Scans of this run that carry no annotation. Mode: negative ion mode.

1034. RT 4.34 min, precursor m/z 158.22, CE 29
157.06;18.73 / 158.07;100.00

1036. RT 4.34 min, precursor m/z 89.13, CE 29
70.75;100.00 / 74.90;15.54

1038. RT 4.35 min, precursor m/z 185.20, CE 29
88.83;27.44 / 91.72;36.28 / 92.85;24.72 / 115.75;26.83 / 121.95;27.08 / 139.82;30.49 / 140.85;59.38 / 145.94;31.49 / 147.00;54.79 / 148.02;25.17 / 165.11;30.00 / 165.91;95.46 / 166.84;100.00 / 185.08;66.85

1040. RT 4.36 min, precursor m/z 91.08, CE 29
59.92;0.40 / 71.91;0.19 / 72.97;0.32 / 90.75;100.00

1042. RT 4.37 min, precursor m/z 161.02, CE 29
58.77;20.23 / 72.74;36.77 / 82.72;17.11 / 84.80;21.31 / 88.81;40.16 / 96.86;35.82 / 100.74;31.45 / 112.94;41.04 / 114.89;24.98 / 116.69;99.41 / 130.94;94.82 / 132.94;100.00 / 142.82;25.71 / 161.09;28.27

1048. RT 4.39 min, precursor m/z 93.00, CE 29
71.94;0.03 / 73.90;0.50 / 92.79;100.00

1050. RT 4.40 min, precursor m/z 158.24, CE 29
157.09;22.16 / 158.10;100.00

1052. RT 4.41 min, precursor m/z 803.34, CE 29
727.35;2.27 / 771.42;100.00 / 772.43;17.69

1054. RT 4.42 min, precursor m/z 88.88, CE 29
72.93;0.09 / 88.83;100.00

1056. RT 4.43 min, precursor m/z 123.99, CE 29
59.74;2.73 / 60.96;5.58 / 61.73;100.00 / 68.86;2.80 / 79.10;21.57 / 79.79;68.88 / 80.54;3.87 / 90.73;26.02 / 91.81;10.96 / 92.78;3.12 / 103.89;21.46 / 104.96;29.74 / 105.73;4.41 / 123.82;93.98

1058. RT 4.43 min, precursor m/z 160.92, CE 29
58.78;15.59 / 72.80;39.89 / 82.87;14.83 / 84.82;14.39 / 88.72;31.15 / 96.86;33.11 / 100.85;41.58 / 112.78;34.91 / 114.88;16.60 / 116.86;80.81 / 130.84;100.00 / 132.67;86.43 / 142.91;21.94 / 160.88;30.57

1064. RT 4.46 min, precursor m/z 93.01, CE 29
89.00;0.03 / 92.76;100.00

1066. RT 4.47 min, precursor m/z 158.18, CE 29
111.92;0.55 / 112.84;0.72 / 158.06;100.00

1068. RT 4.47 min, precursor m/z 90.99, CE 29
60.89;0.27 / 88.92;0.80 / 90.71;100.00

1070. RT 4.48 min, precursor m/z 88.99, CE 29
87.88;15.37 / 88.81;100.00

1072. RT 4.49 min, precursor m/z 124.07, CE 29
59.83;5.07 / 61.71;100.00 / 69.04;5.74 / 79.15;15.44 / 79.86;39.96 / 90.89;10.32 / 91.91;17.37 / 92.87;8.34 / 94.94;5.25 / 96.74;4.62 / 103.96;12.19 / 104.87;33.11 / 105.91;12.03 / 123.72;70.86

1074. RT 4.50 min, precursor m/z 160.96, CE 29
58.75;19.97 / 72.72;33.59 / 82.85;17.91 / 84.81;15.87 / 88.81;32.59 / 96.79;29.98 / 100.85;33.59 / 112.78;49.22 / 114.79;18.99 / 116.71;91.11 / 130.97;100.00 / 132.89;58.74 / 142.93;27.47 / 161.03;16.92

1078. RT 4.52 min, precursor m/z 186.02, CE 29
90.47;21.58 / 91.79;23.79 / 92.73;14.92 / 115.82;12.28 / 116.88;12.34 / 123.74;40.16 / 124.95;29.39 / 140.97;20.89 / 146.80;29.59 / 147.93;28.96 / 154.82;16.47 / 165.85;31.62 / 166.91;100.00 / 167.92;29.64

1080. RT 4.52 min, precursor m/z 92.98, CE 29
92.81;100.00

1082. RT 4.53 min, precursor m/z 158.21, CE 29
112.87;0.63 / 114.87;0.89 / 158.03;100.00

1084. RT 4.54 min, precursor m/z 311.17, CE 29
252.04;2.25 / 267.06;78.96 / 268.21;11.52 / 289.74;1.16 / 293.13;100.00 / 294.29;22.38

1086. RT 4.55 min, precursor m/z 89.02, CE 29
87.85;11.00 / 88.77;100.00

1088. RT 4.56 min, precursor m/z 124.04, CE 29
59.76;8.52 / 61.63;100.00 / 66.32;2.83 / 79.19;37.86 / 79.80;50.27 / 90.75;18.61 / 91.93;9.67 / 92.94;1.75 / 96.90;2.06 / 103.90;16.73 / 104.83;41.29 / 105.88;7.07 / 123.87;97.31

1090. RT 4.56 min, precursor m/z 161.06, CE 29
58.74;22.35 / 72.87;37.62 / 82.83;17.94 / 88.81;46.56 / 96.66;35.25 / 100.78;42.33 / 112.81;49.00 / 114.80;20.23 / 116.88;93.41 / 130.36;27.95 / 131.01;100.00 / 132.82;74.76 / 142.87;32.91 / 160.97;29.57

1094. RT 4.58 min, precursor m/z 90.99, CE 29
88.87;0.76 / 90.91;100.00

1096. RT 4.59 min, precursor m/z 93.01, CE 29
91.93;4.45 / 92.84;100.00

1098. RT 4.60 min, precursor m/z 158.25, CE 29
112.89;0.86 / 114.73;2.46 / 138.84;0.86 / 158.01;100.00

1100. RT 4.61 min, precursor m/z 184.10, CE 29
88.92;39.36 / 92.86;13.04 / 115.83;12.49 / 120.89;13.73 / 123.12;24.63 / 138.83;14.42 / 140.04;21.44 / 140.85;20.87 / 146.22;25.88 / 147.05;14.18 / 153.01;12.34 / 154.97;20.96 / 164.90;55.96 / 165.94;100.00

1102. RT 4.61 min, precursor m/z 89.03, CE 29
74.89;0.29 / 88.75;100.00

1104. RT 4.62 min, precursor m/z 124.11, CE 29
51.74;2.65 / 59.95;6.04 / 61.75;99.17 / 77.91;1.15 / 79.58;100.00 / 90.73;11.56 / 91.85;9.56 / 92.76;3.98 / 96.80;8.30 / 103.87;11.89 / 104.91;30.34 / 105.78;7.63 / 121.15;2.48 / 123.86;99.04

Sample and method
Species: Nicotiana tabacum
Method: LC-MS negative ion mode, Thermo LTQ
Material: leaf
Strain: White Burley
Dataset: M-CMV infected Nicotiana tabacum
Accession: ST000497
